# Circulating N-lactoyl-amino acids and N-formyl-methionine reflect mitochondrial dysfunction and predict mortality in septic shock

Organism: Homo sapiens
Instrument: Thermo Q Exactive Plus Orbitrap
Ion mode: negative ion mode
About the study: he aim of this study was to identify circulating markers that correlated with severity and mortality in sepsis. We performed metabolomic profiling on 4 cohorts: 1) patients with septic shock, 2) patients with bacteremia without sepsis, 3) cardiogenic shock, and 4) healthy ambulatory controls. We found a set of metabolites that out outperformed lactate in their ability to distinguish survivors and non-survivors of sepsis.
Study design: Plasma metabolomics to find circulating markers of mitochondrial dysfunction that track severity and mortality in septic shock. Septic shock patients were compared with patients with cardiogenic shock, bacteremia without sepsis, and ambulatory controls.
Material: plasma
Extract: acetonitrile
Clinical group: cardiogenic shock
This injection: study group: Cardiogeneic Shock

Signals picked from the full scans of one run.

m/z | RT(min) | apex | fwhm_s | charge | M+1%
479.229 | 3.78 | 1.3e5 | 7 | - | -
329.923 | 3.78 | 1.2e5 | 16 | - | -
234.931 | 3.78 | 1.1e5 | 10 | - | -
232.029 | 3.78 | 8.9e4 | 5 | - | -
290.645 | 3.78 | 7.1e4 | 9 | - | -
395.128 | 3.78 | 6.3e4 | 7 | - | -
230.023 | 3.78 | 6.1e4 | 10 | - | -
145.087 | 3.78 | 4.4e4 | 17 | - | -
102.038 | 3.78 | 3.7e4 | 43 | - | -
125.024 | 3.78 | 3.0e4 | 20 | - | -
345.156 | 3.80 | 3.0e5 | 7 | - | -
243.160 | 3.80 | 1.6e5 | 6 | - | -
236.103 | 3.80 | 1.4e5 | 7 | - | -
325.166 | 3.80 | 1.2e5 | 7 | - | -
253.145 | 3.80 | 1.1e5 | 11 | - | -
233.084 | 3.80 | 1.0e5 | 9 | - | -
303.652 | 3.80 | 9.5e4 | 10 | - | -
143.131 | 3.80 | 9.4e4 | 5 | - | -
289.189 | 3.80 | 8.2e4 | 5 | - | -
328.998 | 3.80 | 6.8e4 | 9 | - | -
137.987 | 3.80 | 6.3e4 | 9 | - | -
93.035 | 3.80 | 5.9e4 | 7 | - | -
259.013 | 3.80 | 5.5e4 | 6 | - | -
300.968 | 3.80 | 5.4e4 | 5 | - | -
163.061 | 3.80 | 3.6e4 | 12 | - | -
216.981 | 3.82 | 8.3e5 | 6 | - | -
224.028 | 3.82 | 6.1e5 | 7 | - | -
210.932 | 3.82 | 4.4e5 | 7 | - | -
207.014 | 3.82 | 2.8e5 | 11 | - | -
217.108 | 3.82 | 2.3e5 | 9 | - | -
631.242 | 3.82 | 1.5e5 | 7 | - | -
232.976 | 3.82 | 1.4e5 | 6 | - | -
226.024 | 3.82 | 1.3e5 | 7 | - | -
163.007 | 3.82 | 1.3e5 | 7 | - | -
312.073 | 3.82 | 1.2e5 | 7 | - | -
303.002 | 3.82 | 1.2e5 | 5 | - | -
285.071 | 3.82 | 1.0e5 | 5 | - | -
333.023 | 3.82 | 9.0e4 | 6 | - | -
190.018 | 3.82 | 8.9e4 | 10 | - | -
327.163 | 3.82 | 8.0e4 | 5 | - | -
206.017 | 3.82 | 7.0e4 | 6 | - | -
187.121 | 3.82 | 5.7e4 | 5 | - | -
136.040 | 3.82 | 5.3e4 | 15 | - | -
236.928 | 3.82 | 4.7e4 | 33 | - | -
184.947 | 3.82 | 3.9e4 | 6 | - | -
136.052 | 3.82 | 3.8e4 | 16 | - | -
241.218 | 3.82 | 3.5e4 | 31 | - | -
122.036 | 3.82 | 3.1e4 | 16 | - | -
134.036 | 3.82 | 3.1e4 | 15 | - | -
273.146 | 3.84 | 4.3e5 | 7 | 1 | 12
160.936 | 3.84 | 3.6e5 | 6 | - | -
100.023 | 3.84 | 2.9e5 | 5 | - | -
262.039 | 3.84 | 2.8e5 | 6 | - | -
181.072 | 3.84 | 2.6e5 | 9 | - | -
253.093 | 3.84 | 2.5e5 | 9 | - | -
597.365 | 3.84 | 2.0e5 | 5 | - | -
229.120 | 3.84 | 1.9e5 | 6 | - | -
289.637 | 3.84 | 1.4e5 | 6 | - | -
309.652 | 3.84 | 1.4e5 | 7 | - | -
144.013 | 3.84 | 1.4e5 | 5 | - | -
473.276 | 3.84 | 1.3e5 | 7 | - | -
168.832 | 3.84 | 1.3e5 | 10 | - | -
187.061 | 3.84 | 1.3e5 | 12 | - | -
209.934 | 3.84 | 1.2e5 | 9 | - | -
144.103 | 3.84 | 1.2e5 | 9 | - | -
242.044 | 3.84 | 1.2e5 | 7 | - | -
227.104 | 3.84 | 1.0e5 | 5 | - | -
159.939 | 3.84 | 9.0e4 | 6 | - | -
248.064 | 3.84 | 6.9e4 | 9 | - | -
197.046 | 3.84 | 5.9e4 | 9 | - | -
296.644 | 3.84 | 5.8e4 | 6 | - | -
301.637 | 3.84 | 5.7e4 | 6 | - | -
288.629 | 3.84 | 5.6e4 | 5 | - | -
391.209 | 3.84 | 5.0e4 | 6 | - | -
220.062 | 3.84 | 4.7e4 | 6 | - | -
259.113 | 3.84 | 4.6e4 | 6 | - | -
112.896 | 3.84 | 4.3e4 | 10 | - | -
135.895 | 3.86 | 8.4e5 | 6 | 1 | 5
164.840 | 3.86 | 8.1e5 | 9 | - | -
315.042 | 3.86 | 7.5e5 | 9 | 1 | 12
336.073 | 3.86 | 7.4e5 | 5 | - | -
511.292 | 3.86 | 7.2e5 | 5 | 1 | 31
191.083 | 3.86 | 5.9e5 | 4 | - | -
201.027 | 3.86 | 5.9e5 | 9 | - | -
220.971 | 3.86 | 4.9e5 | 10 | - | -
500.279 | 3.86 | 4.3e5 | 10 | 1 | 33
298.043 | 3.86 | 4.3e5 | 6 | - | -
132.900 | 3.86 | 4.0e5 | 6 | - | -
166.835 | 3.86 | 3.7e5 | 7 | - | -
213.017 | 3.86 | 3.7e5 | 7 | - | -
158.021 | 3.86 | 3.6e5 | 9 | - | -
343.995 | 3.86 | 3.3e5 | 7 | - | -
627.376 | 3.86 | 3.2e5 | 4 | - | -
115.015 | 3.86 | 3.1e5 | 12 | - | -
294.994 | 3.86 | 3.1e5 | 7 | - | -
345.165 | 3.86 | 3.1e5 | 5 | - | -
219.037 | 3.86 | 2.3e5 | 7 | - | -
193.035 | 3.86 | 1.9e5 | 5 | - | -
121.051 | 3.86 | 1.8e5 | 7 | - | -
214.997 | 3.86 | 1.8e5 | 20 | - | -
371.105 | 3.86 | 1.7e5 | 9 | - | -
222.968 | 3.86 | 1.6e5 | 10 | - | -
267.074 | 3.86 | 1.5e5 | 6 | - | -
195.906 | 3.86 | 1.4e5 | 11 | - | -
200.987 | 3.86 | 1.3e5 | 7 | - | -
231.028 | 3.86 | 1.3e5 | 9 | - | -
117.929 | 3.86 | 1.3e5 | 15 | - | -
471.260 | 3.86 | 1.2e5 | 6 | - | -
161.842 | 3.86 | 1.1e5 | 11 | - | -
157.037 | 3.86 | 1.0e5 | 11 | - | -
179.038 | 3.86 | 1.0e5 | 19 | - | -
175.025 | 3.86 | 1.0e5 | 15 | - | -
261.001 | 3.86 | 9.9e4 | 6 | - | -
275.982 | 3.86 | 9.9e4 | 11 | - | -
267.124 | 3.86 | 9.6e4 | 5 | - | -
355.069 | 3.86 | 9.5e4 | 5 | - | -
251.095 | 3.86 | 9.4e4 | 5 | - | -
159.845 | 3.86 | 9.3e4 | 10 | - | -
275.036 | 3.86 | 9.3e4 | 10 | - | -
183.016 | 3.86 | 9.0e4 | 5 | - | -
314.151 | 3.86 | 8.0e4 | 10 | - | -
216.051 | 3.86 | 7.8e4 | 5 | - | -
302.644 | 3.86 | 7.7e4 | 10 | - | -
442.142 | 3.86 | 7.3e4 | 8 | - | -
373.102 | 3.86 | 7.1e4 | 10 | - | -
300.068 | 3.86 | 6.9e4 | 10 | - | -
156.044 | 3.86 | 6.6e4 | 6 | - | -
138.890 | 3.86 | 6.5e4 | 5 | - | -
237.003 | 3.86 | 6.4e4 | 6 | - | -
280.938 | 3.86 | 6.2e4 | 11 | - | -
171.832 | 3.86 | 6.2e4 | 14 | - | -
273.092 | 3.86 | 5.8e4 | 11 | - | -
114.031 | 3.86 | 5.7e4 | 9 | - | -
130.996 | 3.86 | 5.5e4 | 5 | - | -
316.890 | 3.86 | 5.1e4 | 10 | - | -
114.934 | 3.86 | 5.1e4 | 13 | - | -
196.903 | 3.86 | 5.0e4 | 9 | - | -
221.971 | 3.86 | 4.9e4 | 9 | - | -
283.637 | 3.86 | 4.6e4 | 6 | - | -
342.078 | 3.86 | 4.2e4 | 8 | - | -
192.911 | 3.86 | 4.2e4 | 9 | - | -
196.986 | 3.86 | 3.9e4 | 15 | - | -
222.991 | 3.86 | 3.8e4 | 33 | - | -
142.999 | 3.86 | 3.4e4 | 13 | - | -
152.884 | 3.88 | 7.8e5 | 10 | - | -
150.887 | 3.88 | 7.6e5 | 10 | - | -
84.951 | 3.88 | 5.4e5 | 20 | - | -
210.842 | 3.88 | 5.3e5 | 10 | - | -
157.027 | 3.88 | 4.5e5 | 6 | - | -
208.845 | 3.88 | 4.3e5 | 10 | - | -
276.978 | 3.88 | 4.1e5 | 11 | - | -
98.967 | 3.88 | 3.6e5 | 16 | - | -
154.881 | 3.88 | 3.0e5 | 10 | - | -
212.840 | 3.88 | 2.9e5 | 10 | - | -
131.071 | 3.88 | 2.8e5 | 6 | - | -
235.069 | 3.88 | 2.5e5 | 6 | - | -
174.964 | 3.88 | 2.4e5 | 14 | - | -
188.057 | 3.88 | 2.2e5 | 6 | - | -
147.047 | 3.88 | 2.1e5 | 7 | - | -
249.061 | 3.88 | 2.0e5 | 5 | - | -
199.805 | 3.88 | 1.8e5 | 15 | - | -
286.772 | 3.88 | 1.8e5 | 9 | - | -
159.024 | 3.88 | 1.6e5 | 6 | - | -
278.975 | 3.88 | 1.6e5 | 11 | - | -
225.113 | 3.88 | 1.4e5 | 6 | - | -
169.834 | 3.88 | 1.3e5 | 14 | - | -
476.183 | 3.88 | 1.2e5 | 8 | - | -
153.869 | 3.88 | 1.2e5 | 6 | - | -
226.816 | 3.88 | 1.2e5 | 10 | - | -
166.861 | 3.88 | 1.1e5 | 9 | - | -
186.077 | 3.88 | 1.0e5 | 8 | - | -
174.077 | 3.88 | 9.7e4 | 5 | - | -
176.961 | 3.88 | 9.2e4 | 8 | - | -
128.999 | 3.88 | 9.1e4 | 5 | - | -
269.051 | 3.88 | 9.0e4 | 8 | - | -
221.035 | 3.88 | 8.4e4 | 6 | - | -
168.858 | 3.88 | 8.3e4 | 11 | - | -
132.954 | 3.88 | 7.8e4 | 17 | - | -
130.087 | 3.88 | 7.7e4 | 12 | - | -
288.769 | 3.88 | 7.7e4 | 6 | - | -
173.057 | 3.88 | 7.3e4 | 10 | - | -
293.997 | 3.88 | 6.9e4 | 7 | - | -
155.866 | 3.88 | 6.7e4 | 6 | - | -
277.978 | 3.88 | 6.3e4 | 10 | - | -
214.837 | 3.88 | 6.2e4 | 8 | - | -
237.066 | 3.88 | 6.1e4 | 5 | - | -
271.041 | 3.88 | 5.9e4 | 8 | - | -
301.052 | 3.88 | 5.3e4 | 10 | - | -
171.139 | 3.88 | 4.9e4 | 17 | - | -
199.002 | 3.88 | 4.6e4 | 9 | - | -
134.047 | 3.88 | 4.1e4 | 15 | - | -
268.801 | 3.90 | 8.4e5 | 9 | - | -
270.798 | 3.90 | 5.2e5 | 10 | - | -
266.804 | 3.90 | 4.7e5 | 10 | - | -
173.004 | 3.90 | 3.9e5 | 8 | - | -
197.808 | 3.90 | 3.7e5 | 15 | - | -
199.038 | 3.90 | 3.3e5 | 6 | - | -
195.811 | 3.90 | 2.9e5 | 15 | - | -
525.271 | 3.90 | 2.8e5 | 5 | - | -
241.145 | 3.90 | 2.5e5 | 5 | - | -
284.775 | 3.90 | 2.5e5 | 10 | - | -
326.760 | 3.90 | 2.4e5 | 8 | - | -
130.957 | 3.90 | 2.1e5 | 9 | - | -
328.757 | 3.90 | 1.9e5 | 9 | - | -
272.795 | 3.90 | 1.7e5 | 10 | - | -
282.778 | 3.90 | 1.6e5 | 9 | - | -
175.001 | 3.90 | 1.2e5 | 6 | - | -
167.837 | 3.90 | 1.2e5 | 15 | - | -
190.072 | 3.90 | 1.1e5 | 4 | - | -
224.819 | 3.90 | 1.0e5 | 9 | - | -
386.716 | 3.90 | 9.5e4 | 8 | - | -
384.719 | 3.90 | 9.2e4 | 8 | - | -
344.731 | 3.90 | 9.1e4 | 9 | - | -
233.103 | 3.90 | 8.5e4 | 5 | - | -
173.046 | 3.90 | 8.1e4 | 11 | - | -
402.690 | 3.90 | 6.1e4 | 8 | - | -
444.674 | 3.90 | 6.0e4 | 8 | - | -
388.713 | 3.90 | 5.6e4 | 6 | - | -
227.129 | 3.90 | 5.3e4 | 5 | - | -
400.692 | 3.90 | 5.2e4 | 6 | - | -
228.813 | 3.90 | 5.1e4 | 9 | - | -
460.648 | 3.90 | 4.7e4 | 8 | - | -
110.036 | 3.90 | 4.6e4 | 17 | - | -
502.633 | 3.90 | 4.4e4 | 6 | - | -
213.880 | 3.90 | 4.2e4 | 6 | - | -
346.728 | 3.90 | 4.1e4 | 6 | - | -
148.040 | 3.90 | 4.0e4 | 10 | - | -
446.671 | 3.90 | 3.9e4 | 5 | - | -
560.591 | 3.90 | 3.1e4 | 5 | - | -
102.056 | 3.90 | 2.8e4 | 9 | - | -
386.100 | 3.92 | 4.5e5 | 5 | - | -
210.067 | 3.92 | 4.3e5 | 5 | - | -
262.987 | 3.92 | 3.3e5 | 5 | - | -
229.145 | 3.92 | 2.4e5 | 6 | - | -
325.081 | 3.92 | 2.2e5 | 9 | - | -
261.089 | 3.92 | 2.2e5 | 9 | - | -
422.076 | 3.92 | 1.6e5 | 5 | - | -
354.120 | 3.92 | 1.4e5 | 4 | - | -
324.763 | 3.92 | 1.2e5 | 8 | - | -
342.734 | 3.92 | 1.0e5 | 9 | - | -
330.754 | 3.92 | 8.2e4 | 8 | - | -
327.078 | 3.92 | 6.3e4 | 6 | - | -
340.737 | 3.92 | 5.9e4 | 8 | - | -
235.073 | 3.92 | 5.6e4 | 4 | - | -
236.953 | 3.92 | 5.5e4 | 11 | - | -
143.021 | 3.92 | 4.3e4 | 10 | - | -
141.011 | 3.92 | 3.4e4 | 10 | - | -
566.334 | 3.94 | 1.2e5 | 6 | - | -
211.047 | 3.94 | 9.6e4 | 6 | - | -
184.062 | 3.94 | 8.2e4 | 13 | - | -
171.041 | 3.94 | 3.8e4 | 6 | - | -
83.050 | 3.94 | 3.7e4 | 5 | - | -
170.057 | 3.94 | 3.2e4 | 6 | - | -
99.045 | 3.96 | 7.6e5 | 6 | - | -
160.062 | 3.96 | 2.5e5 | 6 | - | -
140.913 | 3.96 | 1.6e5 | 13 | - | -
142.910 | 3.96 | 1.0e5 | 14 | - | -
186.978 | 3.96 | 5.1e4 | 6 | - | -
232.976 | 3.99 | 9.3e4 | 6 | - | -
74.962 | 3.99 | 9.0e4 | 8 | - | -
167.932 | 3.99 | 7.9e4 | 9 | - | -
132.921 | 3.99 | 7.8e4 | 6 | - | -
118.970 | 3.99 | 5.6e4 | 32 | - | -
134.918 | 3.99 | 4.1e4 | 6 | - | -
76.959 | 3.99 | 3.7e4 | 5 | - | -
142.087 | 4.01 | 3.5e4 | 5 | - | -
119.947 | 4.03 | 3.3e5 | 17 | - | -
376.959 | 4.03 | 1.9e5 | 6 | - | -
187.073 | 4.03 | 1.8e5 | 5 | - | -
378.956 | 4.03 | 1.6e5 | 5 | - | -
312.909 | 4.03 | 1.6e5 | 5 | - | -
127.001 | 4.03 | 1.1e5 | 14 | - | -
250.982 | 4.03 | 9.8e4 | 5 | - | -
144.030 | 4.03 | 9.5e4 | 6 | - | -
283.023 | 4.03 | 8.9e4 | 7 | - | -
392.933 | 4.03 | 6.9e4 | 5 | - | -
191.108 | 4.03 | 3.8e4 | 9 | - | -
319.000 | 4.05 | 5.0e5 | 8 | - | -
539.250 | 4.05 | 4.3e5 | 5 | - | -
443.156 | 4.05 | 3.9e5 | 8 | 1 | 26
182.032 | 4.05 | 3.4e5 | 8 | - | -
320.997 | 4.05 | 3.3e5 | 9 | - | -
204.080 | 4.05 | 3.2e5 | 6 | - | -
327.652 | 4.05 | 3.0e5 | 8 | - | -
545.072 | 4.05 | 2.3e5 | 7 | - | -
142.066 | 4.05 | 2.2e5 | 5 | - | -
547.069 | 4.05 | 1.8e5 | 6 | - | -
371.105 | 4.05 | 1.8e5 | 11 | - | -
503.087 | 4.05 | 1.7e5 | 5 | - | -
121.944 | 4.05 | 1.2e5 | 14 | - | -
334.974 | 4.05 | 1.0e5 | 5 | - | -
465.138 | 4.05 | 1.0e5 | 6 | - | -
109.041 | 4.05 | 8.5e4 | 20 | - | -
378.242 | 4.05 | 7.1e4 | 9 | - | -
398.104 | 4.05 | 6.1e4 | 5 | - | -
394.930 | 4.05 | 5.2e4 | 5 | - | -
171.066 | 4.05 | 5.2e4 | 6 | - | -
265.075 | 4.05 | 4.6e4 | 11 | - | -
116.050 | 4.07 | 7.9e5 | 6 | - | -
147.030 | 4.07 | 7.4e5 | 9 | - | -
515.241 | 4.07 | 6.1e5 | 5 | - | -
479.265 | 4.07 | 5.8e5 | 5 | - | -
315.042 | 4.07 | 5.4e5 | 9 | - | -
277.015 | 4.07 | 4.2e5 | 7 | - | -
303.012 | 4.07 | 3.2e5 | 5 | - | -
288.060 | 4.07 | 2.0e5 | 5 | - | -
400.098 | 4.07 | 1.8e5 | 4 | - | -
235.045 | 4.07 | 1.7e5 | 9 | - | -
279.012 | 4.07 | 1.7e5 | 9 | - | -
283.030 | 4.07 | 1.6e5 | 8 | - | -
445.128 | 4.07 | 1.4e5 | 7 | - | -
285.086 | 4.09 | 7.4e5 | 11 | 1 | 16
335.116 | 4.09 | 6.6e5 | 7 | - | -
351.110 | 4.09 | 5.7e5 | 8 | - | -
315.096 | 4.09 | 1.5e5 | 8 | - | -
276.077 | 4.09 | 1.5e5 | 6 | - | -
239.129 | 4.09 | 1.5e5 | 11 | - | -
350.114 | 4.09 | 1.4e5 | 7 | - | -
72.009 | 4.09 | 1.3e5 | 34 | - | -
273.986 | 4.09 | 1.2e5 | 10 | - | -
283.119 | 4.09 | 1.1e5 | 5 | - | -
138.037 | 4.09 | 9.2e4 | 8 | - | -
185.076 | 4.11 | 8.2e5 | 6 | - | -
93.039 | 4.11 | 5.6e5 | 6 | - | -
280.083 | 4.11 | 5.0e5 | 7 | 1 | 15
277.074 | 4.11 | 4.3e5 | 8 | - | -
74.024 | 4.11 | 4.1e5 | 6 | - | -
130.051 | 4.11 | 3.3e5 | 7 | - | -
295.049 | 4.11 | 2.3e5 | 6 | - | -
334.119 | 4.11 | 2.2e5 | 7 | - | -
298.059 | 4.11 | 2.2e5 | 6 | - | -
148.991 | 4.11 | 2.1e5 | 9 | - | -
220.022 | 4.11 | 1.9e5 | 6 | - | -
135.027 | 4.11 | 1.6e5 | 6 | - | -
269.088 | 4.11 | 1.6e5 | 8 | - | -
272.098 | 4.11 | 1.5e5 | 8 | - | -
279.088 | 4.11 | 1.5e5 | 7 | - | -
270.975 | 4.11 | 1.4e5 | 13 | - | -
114.024 | 4.11 | 1.3e5 | 8 | - | -
88.568 | 4.11 | 1.3e5 | 8 | - | -
226.057 | 4.11 | 1.2e5 | 9 | - | -
99.020 | 4.11 | 1.2e5 | 46 | - | -
89.484 | 4.11 | 1.0e5 | 8 | - | -
287.989 | 4.11 | 8.0e4 | 10 | - | -
71.014 | 4.13 | 7.8e5 | 6 | - | -
174.037 | 4.13 | 7.7e5 | 12 | - | -
227.032 | 4.13 | 7.1e5 | 6 | - | -
207.058 | 4.13 | 6.8e5 | 7 | - | -
424.151 | 4.13 | 6.7e5 | 7 | - | -
222.030 | 4.13 | 5.8e5 | 8 | - | -
176.002 | 4.13 | 5.7e5 | 6 | - | -
115.020 | 4.13 | 5.4e5 | 8 | - | -
427.162 | 4.13 | 5.0e5 | 6 | - | -
196.048 | 4.13 | 4.5e5 | 6 | - | -
118.031 | 4.13 | 3.6e5 | 8 | - | -
160.061 | 4.13 | 3.3e5 | 5 | - | -
327.130 | 4.13 | 3.1e5 | 7 | - | -
359.080 | 4.13 | 3.0e5 | 8 | - | -
390.144 | 4.13 | 2.3e5 | 6 | - | -
288.986 | 4.13 | 2.1e5 | 14 | - | -
351.132 | 4.13 | 1.9e5 | 5 | - | -
276.085 | 4.13 | 1.7e5 | 7 | - | -
399.113 | 4.13 | 1.6e5 | 7 | - | -
344.135 | 4.13 | 1.5e5 | 5 | - | -
217.012 | 4.13 | 1.1e5 | 7 | - | -
301.059 | 4.13 | 8.6e4 | 11 | - | -
339.056 | 4.13 | 8.4e4 | 9 | - | -
207.077 | 4.14 | 8.2e5 | 7 | 1 | 11
89.052 | 4.14 | 7.0e5 | 8 | - | -
92.030 | 4.14 | 6.1e5 | 7 | - | -
89.016 | 4.14 | 6.0e5 | 6 | - | -
92.025 | 4.14 | 5.5e5 | 7 | - | -
356.070 | 4.14 | 5.0e5 | 8 | - | -
92.045 | 4.14 | 4.3e5 | 7 | - | -
202.068 | 4.14 | 3.6e5 | 5 | - | -
209.067 | 4.14 | 3.2e5 | 12 | - | -
160.040 | 4.14 | 2.7e5 | 7 | - | -
218.049 | 4.14 | 2.2e5 | 7 | - | -
204.030 | 4.14 | 2.1e5 | 10 | - | -
146.061 | 4.14 | 2.0e5 | 5 | - | -
144.045 | 4.14 | 1.7e5 | 13 | - | -
265.036 | 4.14 | 1.6e5 | 3 | - | -
307.068 | 4.14 | 1.2e5 | 13 | - | -
343.044 | 4.14 | 1.1e5 | 14 | - | -
195.066 | 4.14 | 9.9e4 | 8 | - | -
195.078 | 4.14 | 9.6e4 | 7 | - | -
402.123 | 4.14 | 8.1e4 | 9 | - | -
352.114 | 4.14 | 8.1e4 | 7 | - | -
91.555 | 4.14 | 7.1e4 | 8 | - | -
262.986 | 4.16 | 6.2e5 | 6 | - | -
205.078 | 4.16 | 3.7e5 | 5 | - | -
627.375 | 4.16 | 3.6e5 | 8 | 1 | 42
245.064 | 4.16 | 3.2e5 | 9 | - | -
304.033 | 4.16 | 1.8e5 | 10 | - | -
146.983 | 4.16 | 1.6e5 | 12 | - | -
271.626 | 4.16 | 7.5e4 | 6 | - | -
291.996 | 4.18 | 1.6e5 | 14 | - | -
256.236 | 4.18 | 1.1e5 | 34 | - | -
327.067 | 4.18 | 5.5e4 | 7 | - | -
134.047 | 4.18 | 5.4e4 | 16 | - | -
